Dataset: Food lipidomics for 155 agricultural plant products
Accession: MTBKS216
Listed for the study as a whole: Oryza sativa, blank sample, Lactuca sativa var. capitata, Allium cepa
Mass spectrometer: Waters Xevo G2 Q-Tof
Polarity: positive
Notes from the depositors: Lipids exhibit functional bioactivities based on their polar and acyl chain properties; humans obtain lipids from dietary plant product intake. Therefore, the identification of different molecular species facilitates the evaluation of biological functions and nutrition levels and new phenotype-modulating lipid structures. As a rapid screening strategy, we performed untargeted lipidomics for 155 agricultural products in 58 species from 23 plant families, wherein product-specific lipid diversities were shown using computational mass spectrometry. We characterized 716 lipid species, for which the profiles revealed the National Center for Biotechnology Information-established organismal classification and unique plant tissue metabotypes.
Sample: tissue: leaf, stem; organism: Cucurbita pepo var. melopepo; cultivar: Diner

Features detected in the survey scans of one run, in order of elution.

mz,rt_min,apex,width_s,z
231.082,0.29,3.2e2,2,-
609.183,0.29,3.2e2,3,-
193.144,0.29,3.1e2,3,-
303.049,0.30,8.8e2,4,-
155.973,0.30,5.2e2,6,-
171.101,0.30,3.9e2,5,-
439.157,0.30,3.9e2,2,-
224.071,0.30,3.2e2,3,-
217.072,0.30,9.6e2,4,-
138.092,0.30,9.1e2,1,-
203.056,0.30,7.6e2,2,-
633.119,0.30,6.3e2,4,-
185.113,0.30,3.8e2,4,-
183.101,0.31,8.5e2,6,-
133.015,0.31,7.9e2,4,-
381.087,0.31,5.6e2,2,-
184.094,0.31,3.4e2,4,-
465.098,0.31,3.1e2,2,-
225.141,0.31,1.2e3,2,-
209.153,0.31,9.7e2,3,-
442.125,0.31,7.2e2,2,-
121.064,0.31,7.1e2,5,-
427.171,0.31,7.0e2,3,-
243.054,0.31,5.5e2,2,-
465.111,0.31,5.4e2,3,-
169.088,0.31,5.0e2,4,-
611.163,0.31,4.0e2,3,-
184.081,0.31,3.4e2,3,-
179.108,0.31,3.2e2,2,-
172.133,0.32,1.1e3,4,-
263.088,0.32,7.3e2,2,-
371.142,0.32,6.6e2,3,-
227.127,0.32,5.7e2,3,-
135.103,0.32,5.3e2,3,-
295.103,0.32,4.5e2,2,-
203.121,0.32,9.7e2,3,-
137.061,0.32,7.0e2,3,-
193.148,0.32,6.0e2,1,-
189.125,0.32,5.9e2,2,-
155.977,0.32,5.8e2,3,-
